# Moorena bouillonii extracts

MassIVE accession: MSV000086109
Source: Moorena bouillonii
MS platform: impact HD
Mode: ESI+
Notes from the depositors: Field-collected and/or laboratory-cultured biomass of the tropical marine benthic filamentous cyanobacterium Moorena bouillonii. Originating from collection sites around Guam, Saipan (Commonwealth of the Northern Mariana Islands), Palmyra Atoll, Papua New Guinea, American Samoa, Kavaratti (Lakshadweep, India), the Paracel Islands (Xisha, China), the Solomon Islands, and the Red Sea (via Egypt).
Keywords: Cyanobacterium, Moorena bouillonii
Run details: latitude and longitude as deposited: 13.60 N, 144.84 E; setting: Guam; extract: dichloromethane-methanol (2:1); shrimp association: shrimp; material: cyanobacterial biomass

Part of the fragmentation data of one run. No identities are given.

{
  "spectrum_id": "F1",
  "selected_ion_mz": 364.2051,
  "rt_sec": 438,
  "masses": [167.972, 168.975, 169.970, 284.283, 285.284, 361.268, 362.268, 364.208],
  "heights": [100, 8, 8, 23, 2, 2, 5, 10]
}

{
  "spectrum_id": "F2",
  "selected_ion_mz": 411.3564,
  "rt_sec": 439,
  "masses": [69.036, 83.054, 95.056, 97.035, 105.041, 109.037, 110.042, 135.055, 139.124, 326.332, 327.337, 408.414, 409.272, 411.356],
  "heights": [40, 37, 13, 74, 17, 100, 9, 10, 15, 44, 21, 13, 10, 84]
}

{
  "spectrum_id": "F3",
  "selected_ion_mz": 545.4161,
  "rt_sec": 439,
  "masses": [105.042, 191.085, 192.089, 209.098, 223.115, 267.106, 542.568, 543.441, 545.414],
  "heights": [2, 100, 12, 2, 4, 5, 4, 2, 11]
}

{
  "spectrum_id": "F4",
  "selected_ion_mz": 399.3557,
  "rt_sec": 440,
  "masses": [81.039, 95.056, 97.035, 109.037, 109.074, 110.041, 123.054, 123.090, 135.091, 159.096, 163.091, 241.179, 381.347, 399.356],
  "heights": [5, 5, 52, 100, 5, 5, 15, 4, 5, 6, 5, 4, 7, 36]
}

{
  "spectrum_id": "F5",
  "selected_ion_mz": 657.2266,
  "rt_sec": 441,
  "masses": [237.065, 461.228, 534.261, 576.309, 577.312, 613.179, 614.183, 615.179, 616.181, 654.656, 655.229, 655.495, 655.655, 657.227],
  "heights": [7, 14, 11, 49, 18, 45, 17, 48, 17, 16, 93, 7, 11, 100]
}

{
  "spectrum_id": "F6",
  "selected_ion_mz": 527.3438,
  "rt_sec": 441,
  "masses": [105.042, 164.085, 241.153, 248.117, 415.215, 416.214, 455.247, 456.256, 457.258, 488.243, 489.253, 524.463, 525.466, 527.343],
  "heights": [1, 1, 1, 1, 3, 1, 1, 3, 1, 2, 1, 16, 5, 100]
}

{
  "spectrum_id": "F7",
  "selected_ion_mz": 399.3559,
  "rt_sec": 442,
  "masses": [95.056, 97.035, 109.037, 109.074, 110.041, 121.075, 123.055, 147.093, 159.095, 161.111, 163.089, 241.178, 381.342, 399.355],
  "heights": [10, 63, 100, 7, 9, 7, 18, 7, 7, 6, 8, 6, 9, 41]
}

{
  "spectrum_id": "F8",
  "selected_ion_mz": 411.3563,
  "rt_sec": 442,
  "masses": [69.035, 83.055, 97.035, 97.072, 105.042, 109.037, 123.055, 185.113, 322.245, 326.333, 327.331, 408.355, 409.355, 411.357],
  "heights": [18, 40, 77, 10, 15, 100, 18, 9, 11, 28, 13, 14, 11, 81]
}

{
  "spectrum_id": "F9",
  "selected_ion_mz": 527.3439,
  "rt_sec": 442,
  "masses": [105.042, 164.086, 233.097, 248.113, 267.081, 415.215, 416.218, 455.248, 456.258, 457.261, 488.246, 524.463, 525.465, 527.344],
  "heights": [1, 1, 1, 1, 1, 3, 1, 1, 4, 1, 2, 12, 3, 100]
}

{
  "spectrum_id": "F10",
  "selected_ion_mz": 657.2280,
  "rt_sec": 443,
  "masses": [105.042, 237.064, 461.232, 534.260, 576.309, 577.312, 613.180, 614.182, 615.180, 616.183, 654.656, 655.228, 655.656, 657.227],
  "heights": [8, 35, 14, 11, 51, 21, 50, 20, 47, 13, 23, 95, 12, 100]
}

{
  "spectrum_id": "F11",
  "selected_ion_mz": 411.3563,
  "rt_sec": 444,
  "masses": [69.036, 83.054, 97.035, 105.042, 109.036, 110.039, 123.055, 157.044, 161.076, 326.331, 327.335, 356.287, 409.363, 411.358],
  "heights": [32, 42, 81, 18, 100, 16, 18, 16, 16, 37, 25, 28, 24, 85]
}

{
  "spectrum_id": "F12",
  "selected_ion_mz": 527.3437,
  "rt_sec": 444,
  "masses": [105.042, 217.067, 233.098, 248.114, 415.214, 416.216, 455.246, 456.254, 457.259, 488.250, 489.251, 524.464, 525.467, 527.343],
  "heights": [1, 1, 1, 1, 3, 1, 1, 3, 1, 2, 1, 11, 3, 100]
}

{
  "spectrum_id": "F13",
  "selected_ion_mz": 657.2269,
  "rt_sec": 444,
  "masses": [237.064, 238.065, 461.228, 534.259, 576.309, 577.312, 613.181, 614.185, 615.179, 616.184, 654.654, 655.228, 655.659, 657.226],
  "heights": [49, 8, 11, 9, 50, 21, 48, 21, 49, 16, 22, 100, 10, 94]
}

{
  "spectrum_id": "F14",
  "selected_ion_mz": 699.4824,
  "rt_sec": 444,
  "masses": [237.065, 311.284, 312.284, 527.407, 528.404, 613.444, 614.445, 615.452, 660.497, 696.472, 696.556, 697.478, 697.550, 699.482],
  "heights": [1, 4, 1, 4, 2, 27, 11, 2, 2, 2, 2, 2, 3, 100]
}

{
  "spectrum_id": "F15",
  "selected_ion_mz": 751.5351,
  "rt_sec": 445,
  "masses": [237.205, 243.069, 311.246, 313.262, 495.289, 496.292, 497.303, 498.312, 748.468, 748.543, 748.623, 749.568, 749.631, 751.535],
  "heights": [1, 1, 1, 1, 10, 3, 10, 3, 1, 2, 7, 3, 4, 100]
}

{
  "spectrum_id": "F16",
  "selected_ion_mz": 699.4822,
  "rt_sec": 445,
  "masses": [237.065, 311.285, 527.408, 528.408, 613.444, 614.448, 615.447, 660.485, 696.477, 696.532, 696.566, 697.495, 697.562, 699.482],
  "heights": [1, 4, 4, 2, 28, 11, 3, 1, 2, 1, 1, 1, 2, 100]
}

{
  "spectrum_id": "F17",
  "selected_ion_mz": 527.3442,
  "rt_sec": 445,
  "masses": [187.055, 217.067, 233.095, 248.113, 274.167, 276.113, 415.213, 455.249, 456.258, 457.255, 488.247, 524.464, 525.464, 527.343],
  "heights": [1, 1, 2, 2, 1, 1, 3, 2, 3, 1, 2, 14, 4, 100]
}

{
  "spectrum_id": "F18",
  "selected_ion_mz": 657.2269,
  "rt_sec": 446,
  "masses": [105.041, 237.064, 238.065, 239.063, 270.172, 316.181, 402.235, 576.311, 613.182, 615.180, 654.657, 655.228, 655.662, 657.228],
  "heights": [8, 100, 20, 12, 12, 10, 8, 11, 12, 11, 17, 22, 10, 19]
}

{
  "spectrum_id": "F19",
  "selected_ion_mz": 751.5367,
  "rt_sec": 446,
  "masses": [95.057, 311.248, 313.262, 495.291, 496.296, 497.306, 498.307, 748.464, 748.536, 748.567, 748.625, 749.525, 749.628, 751.535],
  "heights": [2, 2, 1, 15, 4, 9, 4, 1, 2, 2, 7, 3, 6, 100]
}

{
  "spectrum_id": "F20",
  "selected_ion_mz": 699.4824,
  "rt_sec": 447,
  "masses": [237.065, 311.284, 527.406, 528.406, 613.444, 614.446, 615.448, 696.474, 696.561, 696.646, 697.458, 697.522, 699.482],
  "heights": [1, 2, 4, 1, 28, 13, 3, 1, 1, 1, 1, 1, 100]
}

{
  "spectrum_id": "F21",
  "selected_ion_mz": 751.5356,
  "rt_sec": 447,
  "masses": [105.044, 209.063, 311.248, 474.308, 495.287, 496.298, 497.307, 498.312, 748.523, 748.624, 749.383, 749.570, 749.629, 751.536],
  "heights": [2, 2, 2, 1, 13, 4, 10, 3, 2, 12, 1, 5, 7, 100]
}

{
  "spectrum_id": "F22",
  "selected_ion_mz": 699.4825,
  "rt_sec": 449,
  "masses": [237.065, 311.283, 527.406, 528.407, 613.445, 614.447, 615.447, 660.490, 696.569, 696.649, 697.525, 699.482],
  "heights": [1, 3, 4, 2, 28, 10, 2, 1, 1, 1, 1, 100]
}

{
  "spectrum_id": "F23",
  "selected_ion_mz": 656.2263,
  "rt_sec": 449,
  "masses": [105.042, 163.039, 237.064, 238.065, 239.062, 270.172, 298.167, 311.088, 312.090, 315.172, 316.179, 653.466, 654.522, 654.656],
  "heights": [3, 3, 100, 24, 13, 4, 3, 7, 3, 4, 5, 4, 4, 18]
}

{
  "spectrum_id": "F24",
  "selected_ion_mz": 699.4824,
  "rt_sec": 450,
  "masses": [237.064, 311.284, 362.335, 444.303, 527.407, 528.411, 613.445, 614.449, 615.450, 660.491, 696.653, 697.493, 697.576, 699.482],
  "heights": [2, 6, 3, 1, 4, 2, 30, 14, 2, 1, 1, 1, 3, 100]
}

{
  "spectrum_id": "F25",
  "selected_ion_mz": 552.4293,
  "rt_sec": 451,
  "masses": [119.058, 121.076, 133.075, 145.078, 157.079, 159.094, 171.096, 175.127, 185.112, 197.114, 209.114, 211.132, 460.367, 550.627],
  "heights": [17, 23, 19, 31, 21, 26, 30, 21, 23, 18, 23, 18, 31, 100]
}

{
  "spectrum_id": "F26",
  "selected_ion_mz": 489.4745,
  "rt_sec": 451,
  "masses": [96.037, 110.058, 151.100, 166.126, 198.118, 207.170, 208.171, 221.184, 419.391, 486.417, 486.497, 487.403, 487.496, 489.475],
  "heights": [2, 6, 8, 15, 14, 7, 2, 2, 6, 3, 5, 4, 4, 100]
}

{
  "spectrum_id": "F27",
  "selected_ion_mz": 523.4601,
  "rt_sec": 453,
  "masses": [96.039, 105.040, 137.083, 152.108, 185.090, 200.113, 232.106, 233.100, 241.153, 255.171, 453.381, 520.454, 521.481, 523.460],
  "heights": [4, 1, 2, 6, 3, 7, 7, 2, 3, 5, 2, 2, 10, 100]
}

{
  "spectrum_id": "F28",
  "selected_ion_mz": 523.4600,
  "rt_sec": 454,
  "masses": [96.039, 105.041, 152.108, 185.087, 200.112, 232.105, 233.095, 241.156, 255.171, 256.179, 520.474, 521.398, 521.479, 523.460],
  "heights": [6, 4, 6, 3, 9, 7, 2, 4, 5, 2, 3, 2, 15, 100]
}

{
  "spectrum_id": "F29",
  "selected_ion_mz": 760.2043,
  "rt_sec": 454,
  "masses": [223.048, 225.027, 281.039, 284.996, 297.071, 299.051, 300.050, 355.062, 356.063, 357.059, 359.020, 371.093, 372.093, 429.084],
  "heights": [66, 19, 18, 25, 16, 71, 21, 100, 31, 26, 20, 37, 13, 20]
}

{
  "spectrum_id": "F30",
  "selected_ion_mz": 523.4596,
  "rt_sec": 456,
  "masses": [96.038, 105.041, 152.109, 185.087, 186.093, 200.113, 232.105, 233.096, 241.154, 255.173, 256.180, 520.466, 521.482, 523.460],
  "heights": [6, 3, 5, 3, 2, 8, 8, 1, 4, 3, 2, 2, 16, 100]
}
